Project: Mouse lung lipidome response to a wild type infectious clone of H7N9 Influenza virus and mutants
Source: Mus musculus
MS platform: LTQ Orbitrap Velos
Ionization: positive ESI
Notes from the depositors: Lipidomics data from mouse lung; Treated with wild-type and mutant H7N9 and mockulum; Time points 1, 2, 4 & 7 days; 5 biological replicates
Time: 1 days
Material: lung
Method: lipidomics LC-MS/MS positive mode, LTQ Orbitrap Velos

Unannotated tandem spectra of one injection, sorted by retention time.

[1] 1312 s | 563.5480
265.3241 4
282.2534 100
313.3705 4
446.4632 4
481.4116 4
500.4657 4
503.5659 10
504.3953 6
518.3804 5
545.4116 36
546.4646 12

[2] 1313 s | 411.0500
216.9536 100
392.3575 5
393.1861 7

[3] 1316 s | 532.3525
431.2313 27
469.2291 4
473.3709 5
486.7001 6
487.3587 100
514.4222 5

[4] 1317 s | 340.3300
109.0814 7
121.1368 8
135.1391 7
182.1367 6
199.1286 6
209.1286 6
248.2868 40
260.1100 6
264.1541 12
265.2312 25
266.2122 78
267.3272 7
277.2343 12
279.1618 12
280.2610 27
281.2610 12
283.2938 8
284.2703 12
285.1409 7
294.2272 10
295.2868 64
298.2329 10
304.2734 11
308.2415 6
322.1753 100
323.2149 47
325.0548 8
340.3285 15

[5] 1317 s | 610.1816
149.0442 16
184.0724 14
221.0832 28
239.0937 12
281.0500 14
285.0083 32
299.0604 20
344.9750 5
355.0682 100
400.9834 10
415.0345 10
418.9935 7

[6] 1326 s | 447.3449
141.0198 44
289.0728 63
298.2814 5
307.2073 23
384.2242 7
389.2546 5
402.2748 7
403.2856 5
429.3506 23
430.9917 100

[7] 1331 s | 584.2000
357.0442 7
371.1032 36
372.0995 31
373.0662 100
373.7077 5
521.1455 17

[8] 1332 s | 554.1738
371.0833 9
473.4477 5
490.8756 6
491.5175 16
509.2606 37
535.3798 10
536.4027 20
537.4189 100

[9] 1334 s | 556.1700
169.1048 6
223.2024 7
297.1620 5
300.2283 5
311.3807 7
313.1683 21
323.2383 5
371.1556 5
433.4354 8
463.3291 6
474.3302 5
475.4321 18
477.3824 5
482.2492 7
483.2764 6
491.3438 7
492.3525 6
493.4192 47
495.4408 6
501.2392 7
511.4930 30
513.4984 5
520.3858 7
521.3854 6
537.5890 18
538.4905 100
539.4383 54
547.1397 9

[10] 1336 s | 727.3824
184.0627 33
219.1760 15
261.1573 12
362.2701 11
406.2465 11
460.0997 12
470.2822 10
471.2330 16
531.5297 8
569.3535 14
581.4222 10
591.6448 8
607.8199 22
613.3745 13
627.4580 11
629.5898 100
640.2722 9
641.5777 9
645.3854 9
651.4510 9
653.4385 8
664.4185 12
667.6490 46
668.5811 12
669.4623 75
695.5468 14
708.9406 24
709.5902 44

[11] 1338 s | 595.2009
195.0620 12
317.0955 21
335.2291 7
338.2509 12
339.2822 36
351.2764 7
365.1835 9
373.0182 10
393.2275 8
435.4545 8
445.5394 8
454.4445 8
463.2970 13
483.3971 8
488.0033 12
497.4454 20
520.6893 10
521.4653 9
532.4449 18
535.3823 73
536.3134 9
537.2382 19
539.2526 11
549.5753 23
550.3120 7
576.4498 21
577.4221 100
578.5627 20

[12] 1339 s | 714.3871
181.0251 42
184.0721 9
189.0301 8
227.0457 8
245.0925 10
283.1082 17
313.1186 60
369.1810 100
383.1961 4
501.1414 7
557.2038 56
613.2660 52
669.3274 13

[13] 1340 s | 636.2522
100.1118 100
165.0305 5
184.0724 64
353.1863 13
354.1903 5
371.2633 6

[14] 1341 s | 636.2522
184.0061 18
305.2328 4
309.2935 9
353.2298 14
371.0788 29
379.2602 5
451.3680 12
495.5051 6
505.4478 4
506.4739 5
519.1848 6
520.3002 5
524.3881 9
538.5001 7
561.3215 5
573.5082 7
575.5616 10
576.5434 7
578.7520 7
579.3960 16
580.3185 11
591.4077 100
592.4392 7
600.3972 5
617.7128 29
618.5679 35
619.4552 13
627.7271 5

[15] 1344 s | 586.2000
224.9741 5
357.0854 5
371.1609 8
372.0919 14
373.0995 80
374.0891 48
375.0630 100
523.1241 30
541.4611 5
568.3220 11
569.4619 6

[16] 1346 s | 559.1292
195.0634 1
265.0540 1
311.2267 1
313.0943 2
314.1299 2
440.9883 1
454.4649 1
460.2965 1
461.3826 3
474.3407 1
477.2107 3
478.3403 3
483.3551 1
495.4153 2
496.4035 4
498.3465 1
499.2806 4
501.3365 3
502.2581 2
513.5026 3
514.4376 4
515.2708 2
516.4404 1
523.4147 2
540.4894 6
541.4303 13
542.3209 3
559.1304 100

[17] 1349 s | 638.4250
100.1119 26
184.0724 14
337.0223 7
393.0846 9
394.0892 8
525.1794 11
526.1816 33
581.2403 13
582.2435 100

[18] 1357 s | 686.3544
341.1201 8
342.1018 6
343.0565 10
355.1194 10
356.0754 10
357.1354 11
364.2070 4
413.2100 16
429.1220 45
430.1187 45
431.0854 100
432.0823 7
481.4392 5
545.4111 5
546.4417 22
588.6426 5
605.4810 7
623.3755 7
626.2893 5
628.5308 11
641.4219 8
651.4592 25
653.2225 5
668.5419 30
669.5509 48

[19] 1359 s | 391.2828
113.0738 30
148.9821 95
167.0257 18
260.9803 26
279.1075 100
279.8114 4
373.3208 14

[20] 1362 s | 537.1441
147.0655 7
149.0443 81
150.0430 16
167.0545 12
168.0553 4
184.0717 8
221.0837 12
222.0838 6
223.0627 12
224.0633 7
239.0938 5
281.0501 66
282.0504 68
299.0606 88
300.0613 100
327.9631 6
341.0160 6
342.0164 9
344.9746 18
345.9750 26
359.0274 10
360.0278 21
415.0353 17
416.0352 64
419.8504 8
478.8641 7

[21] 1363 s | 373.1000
106.0860 30
116.9677 8
149.0443 6
195.0353 7
196.0390 9
197.0407 8
268.9956 18
283.0463 7
283.2622 51
284.2660 12
285.0085 25
286.0094 15
287.0058 100
301.0566 11
357.0676 13

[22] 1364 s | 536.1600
149.0443 46
167.0547 11
221.0834 12
223.0625 10
239.0941 6
281.0502 71
299.0608 100
341.0168 9
344.9751 15
359.0275 16
415.0351 57
503.1042 7

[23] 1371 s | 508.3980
307.1694 40
367.3344 5
445.3167 100
463.3497 33
490.3216 11

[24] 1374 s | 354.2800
103.0219 100
175.0253 75
266.9479 10
336.2704 11
337.1626 39

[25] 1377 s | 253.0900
141.0950 5
151.1221 7
155.0644 5
169.1268 8
175.0535 4
177.1051 4
179.1356 5
193.1037 14
194.2390 5
195.0611 39
197.1860 11
207.2271 15
208.2141 7
211.0182 87
211.8438 4
225.1071 6
235.1772 100

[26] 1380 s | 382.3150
103.0440 100
175.0690 56
269.2344 6
270.2306 5
321.2447 5
322.2683 28
326.3887 6
337.2477 35
341.2180 28
346.3325 6
347.3141 6
364.2884 57
365.2783 23

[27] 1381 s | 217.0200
117.0430 13
119.0418 6
127.0092 5
129.0536 11
133.1336 10
147.1149 7
155.0730 56
157.1133 87
157.9775 15
159.0275 5
161.0719 30
170.1225 5
173.0826 77
175.1583 32
175.9678 39
185.1369 6
189.1090 11
199.1516 100
200.0910 10

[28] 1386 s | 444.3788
103.1059 4
169.0937 4
195.1541 8
221.1256 4
252.1280 4
255.1803 6
281.2942 5
309.2703 4
312.1704 5
323.2558 8
327.2747 5
339.2014 4
345.2378 16
347.2608 4
363.2878 16
365.2242 4
370.3460 6
381.3000 74
382.1895 5
384.3389 9
385.1609 6
398.1774 5
399.2284 100
408.2711 7
409.3295 4
426.1931 27
427.2350 28
429.1484 9

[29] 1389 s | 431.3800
98.9839 82
149.0442 4
208.9522 11
210.9489 6
311.2933 46
312.2964 100
343.0143 5
361.0244 10

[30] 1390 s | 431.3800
149.1364 4
163.1534 9
173.0856 23
181.1386 5
191.1483 6
198.2214 5
209.0601 21
226.1587 10
228.1635 15
237.0224 12
244.1222 100
311.2846 77
312.3032 99
318.9111 28
320.8964 56
343.0240 25
368.3170 5
386.2981 9
413.1911 15

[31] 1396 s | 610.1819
149.0443 16
184.0725 4
221.0833 28
239.0940 14
281.0501 14
285.0085 29
299.0606 18
344.9753 5
355.0685 100
400.9832 11
415.0349 10
418.9931 6

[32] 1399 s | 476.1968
221.0591 8
295.1085 4
369.0707 37
395.1990 5
413.2330 10
420.1516 4
431.2646 7
443.0603 6
457.2198 6
458.2956 23
459.1377 100

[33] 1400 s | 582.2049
355.1305 6
371.1133 100
501.5256 5
519.3019 39
522.3436 5
525.3156 8
526.2337 32
536.6025 6
537.5271 18
564.5087 17
565.6049 9

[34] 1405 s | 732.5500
183.9748 100
547.4603 6
676.4841 4
687.3572 12
714.5176 15
715.6527 7

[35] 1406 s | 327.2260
175.0654 10
250.9607 100
253.2165 4
267.2859 11
285.2184 4
309.2713 24
310.1869 8

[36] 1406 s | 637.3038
147.1164 5
165.0306 50
229.0980 6
239.0823 5
241.0616 17
297.1242 26
337.0229 10
353.1867 100
393.0852 10
525.1579 8
525.2231 21
581.2125 7
581.2859 31

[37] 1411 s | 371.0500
116.9678 16
195.0353 100
268.9491 8
310.9961 10
329.0067 11
353.0426 4
371.0535 6

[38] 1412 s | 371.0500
129.0621 11
147.0208 11
195.0032 20
241.1182 11
259.1696 29
283.1550 4
295.0390 11
311.0984 12
325.2406 6
326.3506 5
328.9938 97
353.0815 30
354.4089 5
355.1051 100

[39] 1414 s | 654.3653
469.4497 12
567.2997 5
573.5150 10
590.9423 4
591.5796 9
609.4382 9
636.3539 27
637.3712 100

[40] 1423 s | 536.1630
149.0443 58
167.0548 13
221.0834 11
223.0628 10
239.0938 7
281.0502 73
299.0608 100
326.9642 6
341.0169 10
344.9751 24
359.0274 15
415.0351 43

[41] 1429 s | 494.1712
184.1421 6
293.2073 7
307.2512 5
364.2783 5
431.4389 36
433.3136 7
434.3479 15
445.1666 7
449.3206 100
450.1689 7
459.4826 5
475.5250 18
476.3964 56
477.3377 13

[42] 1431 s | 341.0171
324.9858 40
341.0168 100

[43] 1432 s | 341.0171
123.0106 10
125.1164 8
171.1250 8
183.1386 8
193.1187 8
209.1100 8
221.1308 9
229.1596 10
239.2178 12
263.2811 8
265.3001 12
267.1846 21
280.1739 17
281.1558 85
282.3057 12
283.2195 13
285.2338 31
294.2867 8
295.1809 22
296.0911 30
299.2179 58
305.2068 25
309.2049 13
322.1997 44
323.1924 100
324.3867 21
325.0118 80
326.0264 71

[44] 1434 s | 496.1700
184.0278 20
355.3413 8
433.4474 10
451.3804 13
478.3812 100
479.3770 11

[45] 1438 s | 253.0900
123.1453 5
169.0622 7
179.1640 5
193.0950 14
195.0459 50
197.2337 9
207.2390 11
211.0368 64
217.2142 26
225.1972 6
235.1899 100
236.1187 5

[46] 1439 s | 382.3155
103.0738 100
175.0264 62
322.2479 8
337.1902 32
346.3907 4
347.3636 5
364.2085 38
365.2843 17

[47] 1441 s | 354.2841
103.0432 100
175.0436 76
266.9380 6
336.2839 12
337.1898 38

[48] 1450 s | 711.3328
341.3212 13
353.2435 15
467.3767 17
521.0176 21
526.5139 36
527.4474 22
535.3751 14
548.2977 12
570.5723 40
601.4249 14
613.6210 52
623.3960 26
624.4260 25
635.5071 18
638.4313 31
639.9561 16
648.4421 26
649.3707 19
651.4369 44
652.6594 21
653.4260 23
667.5688 15
669.4946 19
674.9961 17
692.6152 31
693.5524 100
694.5199 14
702.6205 30

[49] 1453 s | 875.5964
690.7118 31
703.6678 5
761.6328 19
788.5193 7
815.4165 7
817.5096 100
818.2509 5
843.5010 9
857.5941 27
858.7471 21

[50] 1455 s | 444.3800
165.0008 10
177.0944 7
257.2682 14
271.2425 10
282.1857 12
285.2823 7
296.1899 7
311.2464 76
321.2068 8
323.2080 12
337.2872 10
339.2292 9
341.2409 10
353.3221 12
363.2523 43
365.3108 12
380.3890 11
381.3199 89
384.7147 7
386.2998 13
387.1970 11
388.2990 10
398.2075 7
399.3552 94
409.4285 7
426.2456 80
427.3924 68
429.0864 100

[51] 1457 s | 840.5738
621.4095 15
622.4303 9
655.6334 100
